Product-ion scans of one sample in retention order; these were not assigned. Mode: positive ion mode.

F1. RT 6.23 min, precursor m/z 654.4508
strong (>30%): 227.198 637.416
medium (5-30%): 638.420 228.202 255.236 133.084 652.420 487.315 233.074 339.150 195.128 261.140 387.727 639.421 326.275 375.266 146.091 155.068 245.118 362.214 551.026 171.123 199.122 589.342 123.082 207.043 283.257 309.293 618.429 99.049 227.133 352.895 361.930 375.193 386.284 479.232

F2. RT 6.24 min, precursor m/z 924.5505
strong (>30%): 385.291 922.010 465.247
medium (5-30%): 386.294 923.013 466.252 677.975 460.293 227.200
weak (<5%): 789.992 922.632 321.928 380.336 790.994 387.295 657.972 319.931

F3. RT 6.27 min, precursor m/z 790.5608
strong (>30%): 790.552 227.199
medium (5-30%): 228.202 773.522 481.219 774.532 283.263
weak (<5%): 177.112 779.463 775.536 255.231 221.132 331.217 359.275 133.088

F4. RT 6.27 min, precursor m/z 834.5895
strong (>30%): 227.199 834.579
medium (5-30%): 228.203 817.551 255.229 819.557 229.203 489.220
weak (<5%): 109.097 339.164 351.220 381.252 830.524 831.546 385.301 551.237 133.088 387.301 818.572 105.032 306.172 424.748 832.438 613.446 672.402 832.579 232.128 243.177 283.261 824.016 245.137 249.191 366.225 372.223 466.246 535.397

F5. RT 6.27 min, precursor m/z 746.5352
strong (>30%): 746.527 227.199
medium (5-30%): 729.501 228.202 730.498 255.232
weak (<5%): 133.085 284.332 359.274 177.113 491.351 369.153 551.320 685.471

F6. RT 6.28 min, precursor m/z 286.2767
strong (>30%): 284.330
medium (5-30%): 167.136 127.076 111.112 226.098 92.024 135.046 247.230
weak (<5%): 135.120 268.265

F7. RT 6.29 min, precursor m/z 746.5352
strong (>30%): 227.199
medium (5-30%): 228.204 729.501 133.085 730.498 255.231 177.110
weak (<5%): 359.276 738.963 229.205 344.232

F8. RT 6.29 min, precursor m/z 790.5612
strong (>30%): 790.553 227.200
medium (5-30%): 255.230 228.204 481.207 385.290 710.399 133.082 774.529 773.518 177.108 787.539 283.260 359.270 788.547 586.672 786.512 612.294 138.847 771.510 109.101 165.987 463.286 585.983 782.497 175.125 778.446 221.141 225.142 233.156 261.122 349.186 421.222 436.772 485.819 778.243

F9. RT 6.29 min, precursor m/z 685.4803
strong (>30%): 227.200
medium (5-30%): 228.201 255.230 685.479 256.234 133.085 359.282 221.137 680.942 177.111 327.199 127.071 214.805 317.255 339.244 451.542 471.314 144.113 254.111 351.141 500.805 532.897
weak (<5%): 191.124 240.182 244.160 313.141 327.246 416.163 546.346 569.297 579.700 586.325 155.071 265.165 271.251 342.703

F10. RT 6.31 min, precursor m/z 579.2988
strong (>30%): 301.141
medium (5-30%): 302.141 576.374 255.231 577.373 567.920 371.224 300.235 432.358 155.101 217.784 303.149 332.232 144.073 233.065 301.276 339.292 319.122 127.107 149.027 187.154 256.238 279.163 317.274 373.190 383.313 539.837 560.344 201.147 249.185 283.174 321.125 363.006 365.233 393.224 437.230

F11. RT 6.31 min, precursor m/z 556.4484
strong (>30%): 227.200 556.441 539.415
medium (5-30%): 228.205 173.155 115.109 371.226 143.107 541.410 546.909 177.109 367.276 540.418 231.198 535.324 370.319 233.178 175.089 285.208 325.784 505.345 146.089 229.201 174.127 193.147 221.115 228.132 360.793 379.287 402.280 446.243 545.915 93.068 172.144 243.162 327.174

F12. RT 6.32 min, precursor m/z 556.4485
strong (>30%): 556.441 539.414 227.198 231.195 173.153 255.226
medium (5-30%): 371.229 540.424 545.913 228.207 175.130 117.091 541.431 174.158 227.128 177.107 251.183 143.101 256.237 541.341 115.112 232.199 415.249 289.235 116.113 133.083 267.177 372.234 532.003 171.139 151.113 239.144 554.023 97.061 137.135 147.122

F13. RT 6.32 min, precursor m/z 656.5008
strong (>30%): 227.200 255.231 157.121 654.448 637.418 215.161
medium (5-30%): 273.205 233.174 639.472 133.085 228.202 642.456 638.416 349.178 641.450 362.177 211.204 382.200 585.358 640.482 289.242 549.674 379.214 494.402 113.063 207.018 216.086 229.206 256.238 356.204 562.464 99.042 166.089 227.154 232.738 241.221

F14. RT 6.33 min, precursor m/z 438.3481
strong (>30%): 227.199
medium (5-30%): 228.203 421.317
weak (<5%): 339.138 133.083 163.952 195.145 213.162 297.232 311.153 423.320 131.083 310.162 107.083 199.142 199.209 229.216 243.172 279.197 329.249 403.322 394.214 371.196 422.321

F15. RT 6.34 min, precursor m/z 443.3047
strong (>30%): 363.308 364.305 441.308
medium (5-30%): 195.122 253.177 319.284 289.181 351.701 441.764 151.096 440.829 221.136 225.106 423.305 216.133 311.262 427.272 235.174 281.227 337.120 129.051 194.911 310.887 348.242 388.257 169.139 209.903 219.207 276.149 407.304 424.335 419.161

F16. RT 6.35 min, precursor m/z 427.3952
strong (>30%): 324.325
medium (5-30%): 325.328
weak (<5%): 326.329

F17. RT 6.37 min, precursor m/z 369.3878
strong (>30%): 369.385
medium (5-30%): 324.321 327.201 325.328 106.086 151.145 308.259 345.210 165.002 227.226 353.283 367.220 329.202
weak (<5%): 268.267

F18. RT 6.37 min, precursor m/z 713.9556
strong (>30%): 255.231 711.468 711.970
medium (5-30%): 256.232 133.084 703.457 283.259 706.430 157.083 702.954 705.429 705.945 710.256 284.296 694.960 697.428 640.898 670.377 692.407 709.991 639.681 702.741 707.656 707.968 319.175 407.344 417.251 459.259 535.646 544.354 559.840 573.307 620.409 228.204

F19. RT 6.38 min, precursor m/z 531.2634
strong (>30%): 452.387 529.358 383.271 407.346 451.293 427.313 167.026 529.104 377.249 529.296
medium (5-30%): 255.231 529.211 164.074 182.121 371.222 426.138 445.310 449.305 135.078 231.118 292.224 460.201 142.939 189.118 195.055 243.151 247.145 265.157 448.315 452.287 523.385 227.128 363.256 253.221 411.301 239.086

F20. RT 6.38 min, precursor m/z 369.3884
strong (>30%): 324.320 327.195
medium (5-30%): 180.053 165.099 245.215 355.111 103.052 106.090 239.163 148.127 228.135 331.250 367.199 209.065 254.291 268.245 345.217 111.099 127.145 350.304 367.142 227.126 325.323

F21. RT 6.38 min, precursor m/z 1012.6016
strong (>30%): 429.318
medium (5-30%): 430.321 509.274 424.363 425.363 431.322
weak (<5%): 504.318 531.256 510.279 505.324

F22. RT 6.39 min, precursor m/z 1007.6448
strong (>30%): 429.317 504.318 424.362
medium (5-30%): 407.334 509.270 425.366 505.322 430.318 239.147 133.085 283.264 195.120

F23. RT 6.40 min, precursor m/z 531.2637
strong (>30%): 452.393 363.240 177.111 451.307 407.333 142.938 449.301 509.914 201.173 111.101 452.459 528.260
medium (5-30%): 149.096 257.245 311.202 175.104 206.121 383.262 144.931 193.125 235.213 244.157 375.217 414.259 451.474 454.296 202.099 227.199 233.077 282.044 454.389 495.335 265.168 494.378 529.228 403.233

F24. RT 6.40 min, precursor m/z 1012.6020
strong (>30%): 429.318
medium (5-30%): 430.321 509.273 424.361
weak (<5%): 531.255 510.279 431.328 505.329 504.322

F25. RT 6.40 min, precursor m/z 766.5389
strong (>30%): 766.528
medium (5-30%): 327.195 283.260 121.063 255.232 133.084 291.229 749.501 239.240 417.856 683.173 397.241 277.177 305.863 291.803 625.331 234.150 635.394 131.069 606.354 750.501 763.533 215.055 219.122 253.208 624.372 173.126 284.269 308.825 311.686 607.879 725.571 207.049 209.117 248.199 284.208

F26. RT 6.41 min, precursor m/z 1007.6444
strong (>30%): 429.317 424.363 504.320
medium (5-30%): 425.365 430.319 509.273 407.335 133.084 505.324 239.147 525.233 506.325 510.274 531.256
weak (<5%): 408.342 283.262 177.111 532.248

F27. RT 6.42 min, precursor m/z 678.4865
strong (>30%): 678.479
medium (5-30%): 661.455 662.454 365.134 283.257 291.233 133.085 142.061 221.137 285.265 663.447
weak (<5%): 255.233 119.081 349.192 178.116 293.235 149.096 211.135 269.166 307.862 367.748 496.517 175.099 222.139 269.243 373.255 573.337 645.417 121.062 177.110 247.210 409.997 470.318 562.374 668.999 107.085

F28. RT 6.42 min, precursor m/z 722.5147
strong (>30%): 722.505 705.477 133.084
medium (5-30%): 177.111 283.258 184.069 173.156 135.079 255.239 291.233 211.138 248.219 716.445 232.125 244.810 135.115 188.110 365.138 136.120 189.038 209.137 215.122 339.211 706.485 167.111 277.124 719.490 161.141 228.141 119.084 293.191 335.148 531.260 719.423 219.115 221.136

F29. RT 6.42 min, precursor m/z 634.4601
strong (>30%): 617.425 618.434 337.098 133.085 177.113 291.235 283.255 265.161 319.227 335.257 255.231 300.214 237.215 113.059 305.755 321.139 491.279 167.072 227.172 414.911 573.403 621.435 123.082 235.140 255.155 309.194 327.207 343.218 430.319 541.011 569.312 625.091
medium (5-30%): 91.054 157.128 170.030 284.185

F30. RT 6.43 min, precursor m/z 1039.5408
strong (>30%): 531.257 429.317 532.260
medium (5-30%): 430.321 533.257 411.304 938.595
weak (<5%): 424.353 431.324 142.934 1037.507 445.281

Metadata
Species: Homo sapiens
Instrument: maXis
Material: skin swab
Study: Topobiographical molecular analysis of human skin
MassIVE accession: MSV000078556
